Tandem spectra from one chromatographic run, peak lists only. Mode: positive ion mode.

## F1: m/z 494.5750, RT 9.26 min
485.2651 (100%)
220.9345 (78%)
226.9503 (63%)
477.2881 (60%)
338.1547 (58%)
195.0760 (47%)
428.4261 (47%)
215.0693 (44%)
270.8642 (44%)
454.2416 (44%)
485.7711 (42%)
313.2746 (42%)
285.9897 (41%)
385.2326 (39%)
453.3470 (39%)
244.9198 (38%)
207.0260 (37%)
235.1243 (37%)
256.2675 (36%)
362.9193 (36%)
159.1128 (35%)
309.1331 (35%)
163.0456 (34%)
171.0033 (34%)
357.9204 (34%)
228.9760 (33%)
466.3982 (33%)
491.2063 (32%)
492.5518 (32%)
311.1716 (31%)
343.1246 (31%)
358.1615 (31%)
471.7043 (31%)
492.3097 (31%)
445.7982 (30%)

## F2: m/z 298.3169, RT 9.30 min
256.2645 (100%)
257.2669 (19%)
184.8858 (13%)
258.2711 (9%)
214.9194 (8%)
195.1537 (8%)
230.9890 (7%)
86.0649 (7%)
170.9303 (6%)
255.9775 (6%)
256.3024 (6%)
240.2421 (6%)
259.0755 (6%)
260.1466 (6%)
255.2329 (6%)
139.1454 (5%)

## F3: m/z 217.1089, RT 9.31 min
215.1303 (100%)
197.7700 (76%)
180.0463 (71%)
198.9445 (68%)
203.0045 (58%)
191.1565 (57%)
139.9846 (54%)
173.0808 (54%)
200.0549 (54%)
215.0833 (54%)
112.0361 (49%)
210.0229 (46%)

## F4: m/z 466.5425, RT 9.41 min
463.2757 (100%)
242.2844 (87%)
403.9174 (58%)
463.7777 (54%)
126.8574 (52%)
430.7771 (52%)
265.9555 (51%)
156.1441 (50%)
332.1535 (50%)
421.0265 (49%)
289.1620 (48%)
432.7125 (48%)
262.9250 (47%)
445.3604 (47%)
175.0083 (46%)
303.2043 (45%)
401.1223 (42%)
144.9855 (41%)
103.9711 (40%)
123.0443 (40%)
209.0812 (40%)
214.2545 (40%)
243.0885 (39%)
243.2886 (39%)
375.7740 (39%)
420.8019 (39%)
303.0761 (38%)
403.8134 (38%)
464.3584 (38%)
128.9552 (37%)
396.1116 (37%)
159.9824 (36%)

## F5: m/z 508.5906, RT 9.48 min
303.9287 (100%)
186.9969 (99%)
284.3255 (97%)
446.1707 (83%)
501.2870 (83%)
333.2058 (81%)
471.7508 (81%)
184.1123 (71%)
346.1240 (68%)
419.1821 (68%)
441.2737 (68%)
505.3255 (68%)
417.2488 (65%)
447.2303 (64%)
465.2718 (64%)
475.2848 (64%)
291.1992 (62%)
165.0182 (59%)
226.9509 (59%)
270.0061 (59%)
277.0765 (59%)
365.1285 (59%)
476.8090 (59%)
239.1448 (58%)
492.5559 (58%)
417.7856 (57%)
450.7902 (57%)
504.2234 (57%)
256.3115 (55%)
351.6705 (55%)
361.2030 (55%)
377.1212 (55%)
170.9899 (54%)
197.1688 (54%)
437.3551 (54%)
449.5360 (54%)

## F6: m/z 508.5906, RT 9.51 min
506.2881 (100%)
231.1973 (74%)
251.1724 (71%)
168.9219 (68%)
433.7473 (63%)
463.7702 (63%)
121.1003 (62%)
436.7244 (62%)
439.1526 (60%)
442.8891 (60%)
110.1043 (57%)
412.2227 (57%)
431.7104 (57%)
296.3397 (56%)
466.7796 (56%)
237.0318 (55%)
476.7522 (55%)
157.0030 (52%)
270.3172 (52%)
287.0872 (52%)
350.0375 (52%)
223.0958 (50%)
226.9498 (50%)
228.2231 (50%)
321.2213 (50%)
374.3203 (50%)
441.1735 (50%)
451.7962 (50%)
457.1039 (50%)
269.8556 (49%)
286.0360 (49%)
333.1802 (49%)
442.4913 (49%)
465.2839 (49%)

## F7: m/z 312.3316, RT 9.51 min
203.7567 (100%)
182.0011 (98%)
106.9487 (93%)
139.8904 (86%)
158.1573 (86%)
256.2349 (86%)
273.8788 (86%)

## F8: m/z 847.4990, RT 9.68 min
813.4825 (100%)
743.4003 (35%)
814.4831 (35%)
844.5300 (32%)
830.4871 (28%)
847.4927 (27%)
843.5284 (25%)
587.4673 (23%)
829.4702 (23%)
603.4617 (22%)
815.4946 (20%)
845.5211 (19%)
588.4583 (17%)
535.3949 (16%)
744.3916 (14%)
833.4643 (14%)
226.9553 (13%)
589.4739 (13%)
349.2316 (11%)
816.4648 (11%)
663.4601 (11%)
536.4053 (11%)
687.3503 (11%)
664.4576 (10%)
781.7863 (10%)
845.4569 (10%)
314.2793 (9%)
353.2670 (9%)
617.5069 (9%)
811.4603 (9%)
505.1679 (9%)
481.5456 (8%)
523.6154 (8%)
843.6484 (8%)
418.1730 (7%)
447.8969 (7%)

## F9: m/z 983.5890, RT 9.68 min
681.3509 (100%)
705.3419 (96%)
979.6080 (75%)
853.4678 (62%)
371.1666 (60%)
981.6126 (59%)
682.3309 (55%)
265.9894 (54%)
308.1072 (54%)
361.1545 (54%)
898.5461 (54%)
944.6240 (53%)
288.9254 (52%)
299.2667 (52%)
536.5739 (52%)
980.6067 (51%)
363.2075 (49%)
683.3531 (49%)
277.0538 (48%)
347.0807 (48%)
372.8633 (48%)
877.7219 (48%)
306.8961 (47%)
271.0706 (46%)
362.9306 (46%)
706.3224 (46%)
881.8719 (46%)
888.5395 (46%)
928.5565 (45%)
249.1584 (44%)
940.5546 (44%)
128.0101 (42%)
365.1064 (42%)
583.2623 (42%)
777.5794 (42%)
939.5904 (42%)

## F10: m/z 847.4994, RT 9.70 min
813.4792 (100%)
587.4614 (72%)
814.4742 (64%)
829.4713 (51%)
743.3953 (43%)
847.4904 (37%)
844.5259 (31%)
815.4807 (29%)
588.4647 (26%)
603.4508 (25%)
349.2344 (24%)
845.5164 (24%)
617.5046 (20%)
843.5208 (16%)
830.4794 (15%)
663.4391 (15%)
226.9487 (12%)
362.9246 (11%)
831.5323 (11%)
780.8215 (10%)
761.4153 (10%)
354.2689 (10%)
816.4778 (10%)
845.4282 (10%)
523.4344 (9%)
207.9599 (9%)
535.4118 (9%)
831.4757 (9%)
578.8422 (9%)
589.4783 (9%)
313.2666 (8%)
512.4935 (8%)
577.2392 (8%)
710.8712 (8%)
604.4493 (8%)
688.5292 (8%)

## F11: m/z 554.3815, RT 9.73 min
551.3552 (100%)
552.3634 (44%)
551.8887 (30%)
544.3773 (26%)
543.3856 (21%)
472.3684 (16%)
216.9262 (13%)
233.1291 (13%)
336.7683 (13%)
352.4173 (13%)
243.1502 (13%)
358.2586 (12%)
552.2122 (12%)
452.9816 (12%)
493.2098 (12%)
543.8815 (12%)
472.9186 (11%)
305.8887 (11%)
526.3503 (11%)
177.1102 (11%)
320.6901 (11%)
226.9471 (11%)
300.2649 (11%)
372.8970 (11%)
492.8033 (11%)
465.2717 (10%)
552.8438 (10%)
300.2998 (10%)
361.3542 (10%)
416.8260 (10%)
425.8831 (10%)
534.5599 (10%)
481.2389 (10%)

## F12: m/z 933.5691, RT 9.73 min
226.9561 (100%)
345.0236 (96%)
232.9437 (83%)
148.9251 (80%)
891.4532 (79%)
655.2704 (70%)
680.3447 (68%)
657.3343 (64%)
601.2596 (62%)
530.3166 (60%)
613.2364 (57%)
583.2530 (56%)
893.4475 (55%)
466.5390 (51%)
890.4013 (49%)
184.9341 (48%)
375.0215 (48%)
796.3833 (47%)
315.1224 (46%)
451.3142 (46%)
615.5245 (45%)
286.9727 (44%)
623.3508 (44%)
239.0555 (43%)
349.1594 (43%)
495.2841 (43%)
753.5470 (43%)
220.9044 (42%)
476.2528 (42%)
658.4098 (42%)
268.8888 (41%)
454.1303 (41%)
764.4693 (41%)
493.4308 (40%)
509.2007 (40%)
557.1606 (40%)

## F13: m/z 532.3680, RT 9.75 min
532.3613 (100%)
530.3692 (11%)
395.2332 (10%)
529.3672 (9%)
529.8217 (9%)
521.3618 (8%)
529.4168 (7%)
522.3683 (7%)
530.3223 (6%)
211.1152 (6%)
529.5618 (6%)
115.1140 (5%)
395.7278 (5%)
529.8962 (5%)
426.6895 (5%)
395.0115 (5%)
513.2292 (5%)
318.1263 (5%)
175.1401 (5%)
221.1357 (5%)
291.8896 (4%)
243.1507 (4%)
133.0809 (4%)
453.7920 (4%)
521.8636 (4%)
177.1052 (4%)
475.7632 (4%)
499.0492 (4%)
294.9374 (4%)
359.2055 (4%)
447.3579 (4%)
471.7993 (4%)
266.2199 (4%)
342.3324 (4%)
529.3017 (4%)

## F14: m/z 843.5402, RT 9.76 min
813.4755 (100%)
587.4657 (46%)
349.2255 (23%)
814.4914 (21%)
617.5024 (20%)
841.5302 (20%)
603.4602 (17%)
829.4691 (17%)
839.4888 (17%)
743.3940 (16%)
535.3948 (16%)
744.4074 (15%)
577.4226 (14%)
618.5004 (13%)
297.1785 (13%)
250.2717 (13%)
495.4168 (12%)
147.1215 (11%)
621.6589 (11%)
264.9258 (11%)
379.2747 (11%)
583.2623 (11%)
233.1417 (11%)
575.2438 (11%)
560.5649 (10%)
815.4829 (10%)
828.1522 (10%)
840.4976 (10%)
727.4828 (10%)
309.0966 (10%)
553.2474 (10%)
685.6463 (10%)
603.5367 (9%)
796.8721 (9%)
808.5184 (9%)
229.1928 (9%)

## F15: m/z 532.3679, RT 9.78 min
529.8869 (100%)
254.1461 (81%)
530.3879 (79%)
529.3481 (58%)
226.9542 (54%)
521.8549 (52%)
521.3752 (48%)
529.3120 (46%)
193.1484 (43%)
522.3635 (43%)
158.9668 (40%)
187.0920 (40%)
515.2589 (40%)
133.0882 (39%)
488.1178 (36%)
210.1229 (34%)
464.8552 (34%)
219.1007 (34%)
396.7330 (33%)
324.2855 (32%)
520.8624 (32%)
374.1932 (32%)
529.8283 (31%)
530.3069 (31%)
204.1802 (30%)
275.1384 (30%)
522.8675 (30%)
527.8169 (30%)
259.1999 (30%)
234.1908 (29%)
276.1561 (29%)
363.1648 (29%)
465.7783 (28%)
183.0982 (28%)
449.1941 (28%)

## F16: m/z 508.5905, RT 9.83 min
499.3490 (100%)
352.2202 (94%)
144.0741 (90%)
499.8813 (90%)
201.0053 (84%)
133.0901 (79%)
373.7210 (79%)
166.0865 (78%)
276.1669 (78%)
284.3318 (78%)
374.8839 (78%)
505.3087 (78%)
470.7540 (73%)
505.4052 (73%)
334.8071 (71%)
315.6676 (70%)
474.2929 (68%)
435.2422 (67%)
459.2310 (65%)
134.0908 (63%)
271.3211 (63%)
254.1374 (62%)
294.2032 (60%)
373.1403 (60%)
258.3139 (59%)
263.0536 (59%)
373.4325 (59%)
499.8501 (59%)
213.1386 (57%)
243.1229 (57%)
490.5275 (57%)

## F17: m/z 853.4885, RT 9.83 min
583.2525 (100%)
313.2773 (67%)
597.2352 (64%)
581.3232 (59%)
441.1958 (55%)
815.4750 (53%)
613.4758 (52%)
628.4712 (52%)
584.2562 (50%)
726.4797 (50%)
839.5068 (47%)
851.5818 (47%)
585.2406 (46%)
294.9376 (45%)
199.0827 (44%)
224.1590 (44%)
838.4711 (42%)
158.9622 (41%)
194.9705 (41%)
211.0546 (41%)
232.9915 (41%)
425.1658 (41%)
580.2576 (41%)
329.2354 (40%)
562.3195 (40%)
271.2805 (39%)
331.2876 (39%)
477.2840 (39%)
532.3228 (39%)
627.4867 (39%)
319.2029 (38%)
640.2006 (38%)
645.3625 (38%)
589.4767 (37%)
593.1142 (37%)
385.1964 (36%)

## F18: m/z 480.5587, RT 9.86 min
173.1543 (100%)
91.0349 (98%)
419.7202 (98%)
335.2908 (87%)
170.0517 (86%)
410.1688 (86%)
345.9204 (84%)
274.9570 (82%)
418.7626 (82%)
478.3923 (82%)
477.2850 (80%)
217.1901 (77%)
275.2112 (73%)
423.8198 (70%)
432.7617 (70%)
441.2909 (70%)
228.2656 (66%)
242.2852 (63%)
454.1347 (63%)

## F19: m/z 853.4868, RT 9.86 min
853.4759 (100%)
583.2418 (35%)
597.2318 (15%)
584.2605 (10%)
524.8311 (10%)
837.4669 (10%)
226.9491 (9%)
628.4597 (9%)
598.2387 (8%)
851.5382 (8%)
227.0650 (8%)
815.4839 (8%)
816.4853 (8%)
581.3243 (8%)
345.1176 (7%)
151.1166 (7%)
353.2123 (7%)
599.2162 (7%)
243.2185 (6%)
331.2253 (6%)
337.9272 (6%)
444.3314 (6%)
575.2714 (6%)
723.4771 (6%)
727.3915 (6%)
451.3313 (6%)
559.0806 (6%)
270.9804 (6%)
382.8320 (6%)
647.3444 (6%)
746.4344 (6%)
294.8582 (6%)
327.0153 (6%)
627.4223 (6%)
845.5552 (6%)
230.9857 (5%)

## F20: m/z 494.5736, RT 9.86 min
492.5444 (100%)
463.2563 (51%)
409.1456 (50%)
184.2068 (49%)
492.7902 (47%)
137.1336 (42%)
461.3649 (42%)
463.7620 (41%)
423.1727 (40%)
379.2655 (39%)
158.9641 (38%)
362.9451 (38%)
424.8448 (38%)
177.0943 (37%)
243.1627 (36%)
352.1559 (36%)
95.0838 (34%)
289.8965 (34%)
226.9538 (33%)
173.0704 (32%)
434.2452 (32%)
453.7785 (32%)
474.3438 (32%)
230.8647 (32%)
243.2941 (32%)
467.3047 (32%)

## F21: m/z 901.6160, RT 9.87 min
226.9497 (100%)
362.9185 (67%)
766.5482 (58%)
899.5419 (57%)
899.5215 (57%)
899.4514 (52%)
796.3966 (50%)
265.9662 (49%)
257.0417 (45%)
795.3963 (45%)
437.1865 (44%)
163.0605 (43%)
273.2239 (43%)
763.8314 (43%)
851.4589 (43%)
193.0517 (42%)
270.9980 (41%)
434.8717 (41%)
658.0168 (41%)
788.3148 (41%)
378.9710 (40%)
765.5485 (40%)
378.9361 (39%)
450.3129 (39%)
881.5366 (39%)
257.2300 (38%)
574.2456 (37%)
721.4870 (37%)
898.5459 (37%)
363.1916 (37%)
441.2783 (37%)
575.1616 (37%)
839.4810 (37%)
359.1521 (36%)
550.2685 (36%)
655.4769 (36%)

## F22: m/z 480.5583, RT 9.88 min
478.7874 (100%)
197.9690 (96%)
155.1434 (93%)
283.1691 (93%)
330.1795 (91%)
409.7782 (87%)
188.1009 (86%)
447.3616 (86%)
257.2941 (80%)
284.9939 (80%)
436.2343 (80%)
284.8495 (79%)
478.2826 (79%)
225.1221 (77%)
438.4069 (77%)
443.1285 (77%)
262.9273 (75%)
313.1755 (75%)
444.3863 (75%)
290.9244 (73%)
220.9194 (71%)
177.1024 (70%)
299.1906 (70%)
307.8658 (70%)
407.1395 (70%)
362.1609 (68%)
365.2087 (68%)
385.0121 (68%)
477.3228 (68%)
329.1641 (66%)
439.1490 (66%)
469.0534 (66%)
474.3008 (66%)
357.1749 (64%)
413.1896 (64%)

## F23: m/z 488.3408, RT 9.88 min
485.2887 (100%)
351.2081 (69%)
485.7958 (69%)
486.3486 (44%)
486.2910 (31%)
477.8342 (30%)
470.3560 (30%)
188.0954 (29%)
329.6806 (26%)
133.0899 (25%)
485.3553 (22%)
449.2727 (21%)
313.2671 (20%)
402.1871 (20%)
414.0963 (20%)
181.0762 (20%)
319.1490 (20%)
390.6758 (20%)
485.7644 (20%)

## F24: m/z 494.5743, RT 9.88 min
226.9574 (100%)
492.5440 (51%)
464.4526 (47%)
158.9621 (39%)
404.9098 (39%)
360.2130 (38%)
270.3177 (37%)
363.7952 (37%)
408.1039 (37%)
232.8043 (34%)
492.8038 (34%)
375.1491 (32%)
452.9736 (32%)
105.0718 (32%)
243.2746 (32%)
288.9233 (32%)
294.9542 (31%)
313.2707 (31%)
437.2284 (30%)
457.3045 (30%)

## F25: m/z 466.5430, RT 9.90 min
463.2785 (100%)
463.7812 (81%)
464.2969 (55%)
167.1062 (39%)
334.1118 (39%)
425.2683 (39%)
366.1302 (38%)
464.7492 (36%)
439.8506 (35%)
155.0519 (35%)
215.2561 (35%)
401.1745 (35%)
147.0370 (34%)
459.3204 (34%)
243.2935 (33%)
403.7858 (33%)
359.1792 (32%)
441.3754 (32%)
264.9192 (31%)
214.2499 (30%)
297.1702 (30%)
133.0970 (29%)
436.2349 (29%)
462.1165 (29%)
430.9180 (29%)
135.0489 (28%)

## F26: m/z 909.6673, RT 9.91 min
621.0686 (100%)
226.9512 (89%)
430.9159 (88%)
313.2724 (86%)
765.6271 (83%)
634.8723 (77%)
377.1761 (75%)
905.5444 (75%)
477.1404 (72%)
516.3225 (72%)
537.2242 (72%)
485.2827 (71%)
559.1287 (69%)
694.8597 (69%)
702.8654 (69%)
319.1672 (68%)
481.5588 (68%)
840.4750 (68%)
833.3840 (66%)
555.4687 (65%)
769.7795 (65%)
705.8995 (63%)
770.8677 (63%)
827.0416 (63%)
325.1328 (62%)
453.3598 (62%)
659.3667 (62%)
741.4363 (62%)
567.1672 (60%)
464.3031 (58%)
540.2731 (58%)
557.1868 (58%)
579.2079 (58%)
430.8643 (57%)
559.2747 (57%)
669.7922 (57%)

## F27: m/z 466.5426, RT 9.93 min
463.2777 (100%)
463.7815 (39%)
464.2776 (33%)
464.4425 (30%)
464.3352 (29%)
455.3320 (24%)
161.1046 (23%)
329.1802 (23%)
337.6532 (23%)
329.6807 (22%)
331.1531 (22%)
188.1010 (22%)
359.8015 (22%)
431.7815 (22%)
463.1554 (22%)
353.8315 (21%)
384.2745 (21%)
291.1554 (21%)
343.7919 (21%)
145.0742 (20%)
464.0540 (20%)
297.0773 (20%)
437.2535 (20%)
464.7788 (20%)
339.1396 (19%)
377.2763 (19%)
159.9698 (19%)
411.8114 (19%)
232.8226 (18%)
265.9615 (18%)
327.9412 (18%)
239.2312 (18%)
442.1488 (18%)
328.9042 (17%)

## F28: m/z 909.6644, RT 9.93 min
657.3453 (100%)
658.3466 (90%)
839.4767 (58%)
634.9181 (54%)
770.8725 (53%)
706.5493 (51%)
904.9402 (51%)
226.9485 (49%)
494.5692 (47%)
861.5519 (45%)
265.9535 (42%)
838.8388 (42%)
747.5037 (41%)
477.3094 (40%)
489.8614 (40%)
272.0805 (39%)
302.2243 (39%)
601.2208 (39%)
337.2068 (39%)
770.4415 (39%)
789.3329 (39%)
803.4866 (39%)
400.2538 (38%)
185.0400 (37%)
315.2819 (37%)
633.3394 (37%)
905.5031 (37%)
621.3904 (36%)
702.8521 (36%)
149.1294 (35%)
313.2708 (35%)
461.1602 (35%)
655.3151 (35%)
656.3361 (35%)
242.9271 (34%)
227.9560 (33%)

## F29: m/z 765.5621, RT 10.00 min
523.3262 (100%)
483.2968 (42%)
524.3297 (27%)
226.9485 (25%)
340.2960 (25%)
484.2873 (25%)
311.2486 (22%)
497.3027 (21%)
498.9068 (21%)
158.9662 (20%)
127.0525 (19%)
424.9068 (19%)
90.9780 (18%)
587.4656 (18%)
139.1149 (17%)
511.3423 (17%)
325.2617 (16%)
582.5393 (16%)
109.0295 (15%)
763.5958 (15%)
305.1934 (15%)
263.2470 (15%)
461.2928 (15%)
123.1144 (15%)
300.2796 (15%)
466.0111 (15%)
446.8821 (14%)
289.0571 (14%)
410.3023 (14%)
423.2878 (14%)
485.3174 (14%)
763.4183 (14%)
254.2672 (14%)
554.0010 (14%)
763.5005 (14%)
405.3747 (13%)

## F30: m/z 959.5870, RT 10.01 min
657.3472 (100%)
957.6085 (62%)
705.3413 (35%)
659.3499 (34%)
706.3960 (34%)
286.9832 (32%)
312.2552 (31%)
775.6266 (29%)
932.1739 (28%)
243.1412 (28%)
542.3888 (28%)
337.8617 (27%)
340.1814 (27%)
646.2418 (27%)
824.6501 (27%)
311.2521 (26%)
795.5968 (25%)
916.0985 (25%)
496.3094 (25%)
551.3014 (25%)
903.4202 (25%)
226.9503 (24%)
363.2565 (24%)
430.9218 (24%)
575.2769 (24%)
731.3829 (24%)
52.9037 (23%)
296.2683 (23%)
516.2994 (23%)
660.1483 (23%)
713.3531 (23%)
746.1635 (23%)
852.4513 (23%)
915.4441 (23%)
641.2527 (23%)
357.2390 (22%)

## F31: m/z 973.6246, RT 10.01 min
973.6104 (100%)
347.0946 (28%)
659.3683 (25%)
547.2299 (24%)
843.4697 (22%)
591.2122 (20%)
463.1406 (20%)
766.5554 (17%)
508.3709 (16%)
535.1574 (14%)
344.1020 (13%)
669.4076 (13%)
819.4714 (13%)
731.3808 (13%)
745.4007 (13%)
765.5626 (11%)
311.1854 (11%)
702.8724 (11%)
405.1362 (10%)
673.8876 (10%)
467.4300 (10%)
479.3292 (10%)
555.3604 (10%)
768.5866 (10%)
619.2646 (9%)
362.9367 (9%)
348.1342 (9%)
418.1035 (9%)
521.3942 (9%)
575.5013 (9%)
577.2048 (9%)
956.5939 (9%)
363.1009 (9%)
481.5715 (9%)
578.2214 (9%)
104.8883 (8%)

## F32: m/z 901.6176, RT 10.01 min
765.5543 (100%)
766.5601 (57%)
625.3568 (54%)
702.8792 (44%)
839.4925 (34%)
522.5909 (27%)
797.2425 (26%)
366.9491 (26%)
899.5426 (26%)
899.5989 (26%)
158.9620 (25%)
481.2353 (24%)
897.5516 (23%)
299.2527 (22%)
481.4667 (22%)
755.3740 (22%)
316.1129 (22%)
407.2964 (22%)
512.3230 (21%)
270.9885 (21%)
333.8969 (21%)
242.9613 (20%)
431.1531 (20%)
471.3409 (20%)
566.8871 (20%)
626.3574 (20%)
628.0414 (20%)
882.5334 (20%)
898.6409 (20%)
206.1276 (20%)
363.9206 (20%)
444.4788 (20%)
483.3026 (20%)
548.2541 (20%)
636.2076 (20%)
895.8211 (20%)

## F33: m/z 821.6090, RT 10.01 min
821.5973 (100%)
818.5656 (18%)
313.2693 (15%)
818.5117 (12%)
609.7274 (8%)
494.5684 (8%)
539.2856 (8%)
574.4943 (8%)
623.3704 (7%)
265.2529 (7%)
200.8752 (7%)
265.1913 (7%)
226.9516 (7%)
339.2863 (6%)
415.7709 (6%)
742.7749 (6%)
817.5670 (6%)
548.2541 (6%)
540.2899 (6%)
149.1318 (6%)
495.4102 (6%)
819.5585 (6%)
431.9221 (6%)
311.2556 (5%)
320.8617 (5%)
402.2272 (5%)
566.3423 (5%)
749.4297 (5%)
125.0949 (5%)
329.2437 (5%)
335.0508 (5%)
495.1971 (5%)
504.3716 (5%)
654.4793 (5%)
268.0974 (5%)
499.4802 (5%)

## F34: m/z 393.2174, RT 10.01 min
156.0397 (100%)
390.2591 (77%)
227.9500 (74%)
285.2730 (74%)
391.2074 (71%)
325.0858 (65%)
345.2401 (60%)
158.9662 (50%)

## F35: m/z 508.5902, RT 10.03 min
492.5431 (100%)
256.3054 (94%)
252.8789 (92%)
440.2424 (92%)
156.0744 (87%)
318.1330 (83%)
256.2608 (81%)
470.7014 (81%)
254.2956 (79%)
304.9673 (79%)
165.0081 (75%)
270.3069 (75%)
271.3193 (75%)
471.7922 (75%)
95.0878 (73%)
505.2881 (71%)
440.9735 (67%)
468.3553 (67%)
504.2909 (67%)
506.5639 (65%)
439.1510 (62%)

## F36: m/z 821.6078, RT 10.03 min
821.5973 (100%)
818.5624 (9%)
819.5747 (6%)
591.4901 (6%)
539.3245 (5%)
313.2751 (5%)
226.9510 (5%)
506.8730 (5%)
480.1529 (5%)
640.3455 (5%)
573.7453 (5%)
402.2869 (5%)
137.1326 (4%)
214.0923 (4%)
749.4395 (4%)
489.3152 (4%)
539.2806 (4%)
522.5743 (4%)
599.2605 (4%)
542.2495 (4%)
593.5180 (4%)
817.5176 (4%)
263.2307 (4%)
766.5791 (4%)
352.7390 (4%)
355.1616 (4%)
268.0868 (4%)
819.4514 (4%)
190.9944 (4%)
268.1292 (4%)
363.1880 (4%)
430.9174 (4%)
510.3831 (4%)
605.2681 (4%)
368.0057 (3%)
523.6057 (3%)

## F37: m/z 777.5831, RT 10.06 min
311.2592 (100%)
614.5095 (55%)
775.5281 (54%)
347.1880 (53%)
722.5045 (53%)
327.2893 (51%)
285.2361 (49%)
774.8785 (47%)
162.0483 (45%)
613.4746 (45%)
149.1327 (43%)
258.2305 (43%)
413.2692 (43%)
759.5809 (41%)
312.2531 (40%)
75.8864 (38%)
265.9762 (38%)
162.1370 (37%)
453.8935 (37%)
402.2432 (36%)
193.1543 (36%)
471.3712 (35%)
774.0200 (34%)
106.9510 (33%)
405.3467 (33%)
456.3647 (33%)
717.3135 (33%)
100.1091 (32%)
689.5026 (32%)
495.4054 (31%)
774.4797 (31%)
201.1591 (30%)
385.2272 (30%)
187.1469 (30%)
495.5693 (30%)
587.3403 (30%)

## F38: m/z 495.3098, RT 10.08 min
226.9514 (100%)
492.5475 (82%)
362.9281 (61%)
493.5493 (54%)
463.2792 (46%)
455.3208 (39%)
158.9698 (39%)
493.3462 (37%)
359.1469 (28%)
475.3167 (28%)
492.4635 (28%)

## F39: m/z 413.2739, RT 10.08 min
411.4752 (100%)
410.4708 (64%)
301.1367 (25%)
209.0379 (21%)
391.7657 (21%)
350.1421 (19%)
352.2831 (19%)
135.1111 (18%)
302.1551 (18%)
410.2415 (18%)
109.1023 (17%)
235.1331 (17%)
393.3868 (16%)
411.3443 (16%)
170.9978 (16%)
253.0118 (16%)
223.9977 (14%)
225.2146 (14%)
231.0856 (14%)
391.2581 (14%)
256.8636 (13%)
411.2981 (11%)

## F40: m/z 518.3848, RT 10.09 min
361.1913 (100%)
473.3172 (79%)
305.1293 (44%)
474.3188 (42%)
417.2549 (35%)
270.3105 (28%)
362.1959 (26%)
451.3735 (18%)
249.0693 (17%)
418.2563 (15%)
452.3783 (15%)
250.0713 (14%)
475.3272 (12%)
495.3296 (12%)
327.2134 (10%)
446.7093 (10%)
515.3487 (9%)
373.1395 (9%)
275.0463 (9%)
235.1392 (8%)
306.1384 (8%)
474.6995 (8%)
386.8575 (8%)
459.3026 (8%)
441.2850 (8%)
451.1708 (8%)
483.8055 (8%)
184.8910 (7%)
419.2633 (7%)
173.0391 (7%)
233.0533 (7%)
268.2921 (7%)
452.1606 (7%)
469.2214 (7%)
515.5170 (7%)
413.2583 (7%)

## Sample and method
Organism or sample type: Cyanobacteria
Mass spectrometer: maXis
Preparation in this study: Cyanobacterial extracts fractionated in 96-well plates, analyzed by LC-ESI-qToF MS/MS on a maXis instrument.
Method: LC-ESI-qToF MS/MS, maXis
Study: Cyanobacteria
Repository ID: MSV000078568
